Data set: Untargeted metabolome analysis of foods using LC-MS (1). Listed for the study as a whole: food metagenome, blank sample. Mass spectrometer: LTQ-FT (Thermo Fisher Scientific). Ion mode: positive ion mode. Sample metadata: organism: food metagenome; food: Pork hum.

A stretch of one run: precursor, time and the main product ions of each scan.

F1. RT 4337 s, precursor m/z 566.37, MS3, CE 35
551.29;6
549.46;36
548.44;100
539.42;15
538.46;29
531.40;11
530.26;9
521.27;7
507.61;6
506.32;12
493.51;7
490.31;6
488.34;6
487.21;6
477.36;9
445.49;6
413.57;6
401.33;66
400.11;16
397.52;6
383.34;19
382.41;14
343.89;7
343.09;66
283.30;6
261.22;7
237.10;12
236.10;7

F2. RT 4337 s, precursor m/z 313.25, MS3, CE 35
229.37;5
210.94;100

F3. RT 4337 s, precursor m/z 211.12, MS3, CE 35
109.15;100
96.91;21

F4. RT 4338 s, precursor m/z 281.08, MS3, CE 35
262.95;100
202.80;5
154.41;10
126.96;26
119.00;43
116.56;22
109.05;12
97.02;29

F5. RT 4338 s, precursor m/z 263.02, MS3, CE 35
245.11;100
232.83;17
202.73;5
119.09;19
109.02;7
93.17;4

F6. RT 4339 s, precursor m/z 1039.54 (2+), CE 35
1994.62;11
1993.32;9
1983.50;18
1979.84;6
1978.79;11
1977.79;11
1971.35;13
1963.46;16
1958.72;6
1956.99;36
1952.04;11
1946.84;25
1943.94;100
1940.09;9
1931.93;5
1926.88;6
1923.45;5
1921.33;5
1909.66;4
1904.34;5
1901.90;13
1895.06;7

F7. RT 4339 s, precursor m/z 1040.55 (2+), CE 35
1999.42;21
1998.27;8
1996.61;9
1994.58;13
1993.87;26
1992.56;34
1988.30;24
1984.73;7
1981.43;100
1979.80;68
1977.11;8
1973.68;18
1970.86;12
1969.03;11
1967.79;19
1967.00;8
1963.41;16
1959.37;64
1952.46;8
1941.15;17
1940.38;21
1929.88;10
1923.31;67
1901.59;9
1880.54;8
1852.09;8
1839.57;17
1825.34;12

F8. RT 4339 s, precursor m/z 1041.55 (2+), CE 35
1998.66;49
1995.04;60
1993.24;30
1990.70;22
1987.84;35
1986.53;15
1984.10;7
1980.66;15
1976.73;9
1973.82;100
1972.11;14
1969.13;6
1967.08;50
1964.85;13
1961.82;13
1960.15;11
1954.22;4
1953.14;9
1951.78;18
1938.98;8
1929.82;6
1928.51;8
1925.95;18
1916.91;7
1914.64;5
1898.84;9
1885.13;5
1852.76;7

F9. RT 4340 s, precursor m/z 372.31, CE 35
354.33;7
313.29;100
210.96;35

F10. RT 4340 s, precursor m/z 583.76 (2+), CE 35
569.35;5
568.33;18
567.40;11
566.35;39
565.32;18
555.38;5
344.25;16
343.19;100
283.09;9
251.23;6

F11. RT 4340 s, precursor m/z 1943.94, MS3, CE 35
1940.58;56
1938.72;42
1937.07;4
1931.54;24
1930.87;15
1928.18;100
1920.95;8
1915.36;15
1914.32;4
1910.89;5
1906.80;5
1897.43;54
1894.84;5
1889.36;5
1875.41;9
1873.64;9
1870.62;6
1867.03;5
1863.91;17
1855.82;5
1822.15;9
1804.12;9
1798.50;44

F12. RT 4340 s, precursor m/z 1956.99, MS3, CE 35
1953.88;32
1952.95;13
1952.12;13
1947.97;18
1942.01;12
1930.73;14
1929.61;18
1924.54;47
1918.07;26
1915.14;100
1909.49;28
1907.12;31
1904.43;8
1901.25;10
1897.73;8
1896.93;11
1891.85;5
1889.62;9
1880.16;5
1877.81;18
1849.76;70
1830.11;52
1811.27;8
1797.07;30

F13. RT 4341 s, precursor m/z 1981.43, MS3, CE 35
1978.16;100
1977.36;86
1975.87;21
1974.07;8
1971.67;39
1970.61;7
1966.38;8
1961.17;33
1944.48;5
1935.59;15
1930.32;6
1929.26;6
1927.58;5
1921.44;51
1900.92;7
1899.03;5
1869.75;83
1865.25;11
1860.39;5

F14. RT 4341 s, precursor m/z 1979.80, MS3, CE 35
1978.09;49
1971.94;6
1970.69;11
1967.94;12
1964.36;40
1960.04;17
1957.62;50
1956.81;15
1955.48;9
1946.65;4
1940.88;9
1938.54;12
1937.91;100
1928.97;13
1927.56;7
1918.95;10
1908.30;14
1902.26;5
1900.10;28
1894.82;7
1892.91;20
1889.96;8
1870.51;4
1863.11;6
1836.20;4
1813.72;12
1740.12;7

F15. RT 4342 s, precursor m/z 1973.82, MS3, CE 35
1973.47;7
1971.96;100
1969.32;4
1966.94;38
1965.68;73
1964.31;21
1961.77;22
1952.19;51
1948.70;11
1947.79;12
1942.48;6
1940.46;21
1932.48;21
1930.63;11
1928.97;60
1922.21;4
1914.35;7
1911.39;12
1900.15;28
1885.73;11
1869.13;5

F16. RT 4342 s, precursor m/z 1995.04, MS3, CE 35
1993.33;100
1991.09;6
1988.22;36
1986.44;38
1983.80;27
1979.65;26
1976.27;9
1974.47;5
1972.62;5
1968.86;9
1959.98;6
1957.33;42
1954.63;7
1952.11;36
1947.99;5
1945.17;6
1939.89;8
1938.27;12
1936.84;15
1935.69;18
1933.45;5
1928.73;7
1927.43;17
1921.61;47
1919.52;8
1916.82;5
1915.18;10
1861.16;5

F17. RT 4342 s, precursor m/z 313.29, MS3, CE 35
308.09;4
221.91;6
211.03;100

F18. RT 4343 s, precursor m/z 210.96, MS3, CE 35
136.97;40
52.43;100

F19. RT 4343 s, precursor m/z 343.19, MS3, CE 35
325.13;8
284.20;35
283.15;100

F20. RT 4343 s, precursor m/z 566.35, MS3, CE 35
551.38;9
550.51;7
549.31;23
548.35;100
547.74;19
539.33;9
538.28;29
531.25;7
524.35;12
523.41;20
510.44;6
507.63;5
506.70;6
504.38;6
502.32;6
494.34;5
493.25;9
488.35;31
401.32;46
400.27;36
399.44;5
397.32;6
385.36;8
367.38;5
344.14;6
343.25;69
251.11;5
236.07;5

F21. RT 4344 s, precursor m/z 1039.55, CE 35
984.64;60
929.21;20
881.23;64
849.71;26
839.08;17
797.46;15
630.79;100
628.61;32
605.59;38
505.01;32

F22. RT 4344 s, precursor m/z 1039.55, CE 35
1023.67;72
877.71;16
815.14;31
780.33;29
692.69;100
605.58;34
573.56;16
539.62;19
497.62;27

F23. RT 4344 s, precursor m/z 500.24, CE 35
482.38;36
446.25;39
409.01;66
390.50;11
387.19;51
379.26;75
369.89;14
369.03;60
297.49;100
263.11;33

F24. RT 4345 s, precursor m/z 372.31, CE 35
354.43;9
313.28;100
211.03;27

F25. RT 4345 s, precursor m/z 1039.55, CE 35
1023.22;33
964.85;63
917.74;65
899.73;95
845.46;91
285.59;100

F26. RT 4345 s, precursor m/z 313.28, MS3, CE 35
294.57;14
211.14;100
193.07;5
112.04;4

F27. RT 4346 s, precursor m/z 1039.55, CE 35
1002.96;78
929.35;100
878.75;28
799.48;50
744.39;15
509.48;52

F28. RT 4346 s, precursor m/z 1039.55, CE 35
1022.48;29
950.49;40
941.92;66
922.59;14
792.59;33
780.82;44
690.44;22
606.16;100

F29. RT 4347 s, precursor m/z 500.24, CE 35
482.55;100
471.06;13
454.23;23
425.35;19
423.38;5
394.35;29
387.33;55
386.39;13
379.75;84
371.24;22
369.57;33
359.57;18
294.17;6
194.11;44
188.31;47
184.01;59
178.93;25

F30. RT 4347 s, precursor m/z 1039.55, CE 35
1022.24;100
1005.38;86
961.59;72
731.69;98
655.10;29
621.29;18
395.17;25

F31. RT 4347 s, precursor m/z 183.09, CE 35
164.98;100
146.81;49
128.91;11

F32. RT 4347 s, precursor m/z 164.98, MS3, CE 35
146.89;100
128.90;21

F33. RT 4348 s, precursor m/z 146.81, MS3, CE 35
128.91;42
110.94;8
98.79;11
82.99;10
69.00;100
62.55;8

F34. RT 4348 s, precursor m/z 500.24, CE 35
490.86;10
483.23;6
482.28;100
481.32;30
468.88;10
465.15;5
463.07;17
458.72;17
457.76;18
455.12;14
454.45;53
453.27;30
452.12;11
387.29;73
369.39;8
368.74;30
367.25;27
358.65;10
331.62;37
326.22;26
323.00;9
301.30;21
297.15;56
281.39;17
182.21;18
163.05;4

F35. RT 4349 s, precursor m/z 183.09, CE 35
164.98;100
146.82;52
128.94;12

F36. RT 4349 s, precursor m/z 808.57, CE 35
790.45;100
772.49;50
754.54;13
690.46;30
650.47;30

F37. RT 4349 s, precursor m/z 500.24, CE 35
483.42;100
455.39;18
403.38;27
367.40;16
271.49;48
200.10;21

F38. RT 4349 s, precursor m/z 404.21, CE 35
387.08;100
355.19;11

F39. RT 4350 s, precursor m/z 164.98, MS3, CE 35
146.91;100
128.95;39

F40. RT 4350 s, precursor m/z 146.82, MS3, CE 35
128.95;49
111.03;7
110.25;8
68.79;100

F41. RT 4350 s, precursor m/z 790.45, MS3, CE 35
772.51;100

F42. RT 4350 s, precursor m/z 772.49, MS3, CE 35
754.72;100
687.63;48

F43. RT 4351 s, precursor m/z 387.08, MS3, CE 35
371.43;11
369.25;95
297.57;13
283.52;17
280.97;89
263.10;78
246.40;8
244.83;13
233.18;16
222.95;15
202.94;14
189.61;100
145.01;34
126.97;33
120.60;17
118.84;55

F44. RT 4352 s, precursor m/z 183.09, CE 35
164.99;100
146.88;49
128.98;11

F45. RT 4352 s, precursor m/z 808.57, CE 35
790.64;100
790.03;17
772.55;74
754.55;9
690.43;57
650.45;45

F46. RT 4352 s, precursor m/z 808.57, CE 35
791.60;82
790.52;100
789.85;8
787.07;4
773.60;47
772.47;88
755.53;17
754.51;19
710.18;5
691.57;58
690.57;89
660.51;4
651.63;20
650.46;51

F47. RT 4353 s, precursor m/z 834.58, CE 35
816.55;100
815.91;17
798.42;64
790.12;7
736.31;7
716.40;88
676.51;27
675.30;8
504.76;4

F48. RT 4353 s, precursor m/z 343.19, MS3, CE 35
325.17;5
284.18;20
283.19;100

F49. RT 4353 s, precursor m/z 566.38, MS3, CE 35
552.34;13
551.60;5
549.29;21
548.38;100
539.34;11
538.33;35
530.47;7
522.77;7
507.50;27
506.36;17
486.94;5
442.51;7
435.52;17
401.43;44
400.49;18
399.49;11
397.45;5
385.42;7
383.29;17
370.37;7
353.15;5
343.26;56
298.19;4
297.16;11

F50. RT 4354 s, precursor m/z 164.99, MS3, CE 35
146.92;100
128.90;26

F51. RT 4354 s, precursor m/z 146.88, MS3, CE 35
129.00;34
110.83;10
97.38;16
68.89;100
